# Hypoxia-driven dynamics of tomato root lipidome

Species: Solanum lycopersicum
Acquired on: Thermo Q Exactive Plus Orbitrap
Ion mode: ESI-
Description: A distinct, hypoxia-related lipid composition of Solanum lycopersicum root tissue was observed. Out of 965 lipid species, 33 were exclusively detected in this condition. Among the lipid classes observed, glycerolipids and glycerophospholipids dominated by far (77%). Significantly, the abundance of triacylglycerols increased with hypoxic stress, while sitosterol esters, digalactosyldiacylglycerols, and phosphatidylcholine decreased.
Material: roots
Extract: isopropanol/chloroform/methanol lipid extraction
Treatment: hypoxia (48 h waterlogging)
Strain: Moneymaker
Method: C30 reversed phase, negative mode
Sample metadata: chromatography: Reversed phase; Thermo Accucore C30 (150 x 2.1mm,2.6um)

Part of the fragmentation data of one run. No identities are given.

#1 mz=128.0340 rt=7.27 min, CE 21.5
70.6524 100
85.9758 13
99.7362 13
128.0341 49

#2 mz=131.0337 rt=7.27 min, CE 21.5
71.0167 42
85.0646 13
87.0436 18
99.9244 55
113.9248 100
131.0340 12

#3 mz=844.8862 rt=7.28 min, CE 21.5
70.0199 10
70.0242 17
100.9320 18
115.9193 44
116.9269 3
156.9799 4
158.9743 100
160.9740 3
201.9033 2
218.7608 3
294.7050 2
516.5338 2
618.0136 4
784.5491 3

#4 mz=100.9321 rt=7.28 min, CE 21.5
55.0039 1
66.9782 1
100.9321 100

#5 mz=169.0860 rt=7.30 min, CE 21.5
67.9489 7
68.9472 6
71.0488 11
125.0958 100
125.9418 5
169.0862 30

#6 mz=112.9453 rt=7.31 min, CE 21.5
68.9941 100

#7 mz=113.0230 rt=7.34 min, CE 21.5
68.9942 100

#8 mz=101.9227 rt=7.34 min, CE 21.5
99.9243 100
101.9226 40

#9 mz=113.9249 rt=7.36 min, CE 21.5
64.0066 1
68.9942 36
69.9976 31
70.9076 8
97.9298 12
113.9249 100

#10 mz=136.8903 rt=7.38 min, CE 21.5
93.0330 8
93.0447 4
136.8905 100

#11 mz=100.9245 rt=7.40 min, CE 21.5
99.9243 41
100.0547 1
100.9020 1
100.9245 42
100.9321 100

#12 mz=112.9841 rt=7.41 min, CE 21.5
68.9942 100
112.9841 10

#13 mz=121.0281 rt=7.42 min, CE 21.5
55.8654 2
70.6490 5
70.6533 10
94.0285 2
98.6096 2
103.7821 2
121.0281 100

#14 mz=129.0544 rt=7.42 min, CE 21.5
69.8848 100
69.8892 15
85.0281 11

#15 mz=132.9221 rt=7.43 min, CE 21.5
100.9321 7
115.9193 100
116.9193 3
132.9220 20

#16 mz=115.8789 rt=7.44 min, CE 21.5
68.9852 38
68.9894 32
99.9242 100
115.8798 6

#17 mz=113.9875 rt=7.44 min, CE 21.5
68.9942 100
69.9975 92
97.9298 34
106.0872 5
113.9876 20

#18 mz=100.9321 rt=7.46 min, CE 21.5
71.0748 1
100.9321 100

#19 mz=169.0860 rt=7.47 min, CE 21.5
74.9475 7
78.9440 6
125.0959 100
158.8165 8
169.0862 47

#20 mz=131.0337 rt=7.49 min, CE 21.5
78.8956 7
85.0192 7
85.0643 8
87.0436 20
99.9241 49
101.9949 6
113.9249 100
131.0340 11

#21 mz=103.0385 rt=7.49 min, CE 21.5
57.0330 81
59.0486 28
77.8715 14
100.9244 100
103.0384 36

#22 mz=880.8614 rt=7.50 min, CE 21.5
100.9320 15
115.9192 45
158.9743 100
191.1206 5
406.9756 6
476.5757 6
497.7509 6
540.3700 6

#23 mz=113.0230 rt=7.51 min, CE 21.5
68.9942 100
69.3271 4

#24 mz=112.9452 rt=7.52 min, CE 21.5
68.9942 100

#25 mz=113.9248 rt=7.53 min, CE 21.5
68.9462 1
68.9942 30
69.9975 32
70.9074 8
82.0347 1
97.9297 7
113.9248 100

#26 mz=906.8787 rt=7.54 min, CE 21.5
100.9321 19
113.9248 4
114.8798 4
115.9193 58
156.9798 4
158.9744 100
164.1035 3
170.8948 3
404.9717 4

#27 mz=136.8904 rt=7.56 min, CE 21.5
93.0331 10
93.0439 3
136.8904 100

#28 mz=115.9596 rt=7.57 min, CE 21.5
99.9243 100

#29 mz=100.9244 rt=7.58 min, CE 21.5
53.9308 2
100.9245 100

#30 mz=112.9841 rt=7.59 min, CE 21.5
68.9942 100
112.9841 10
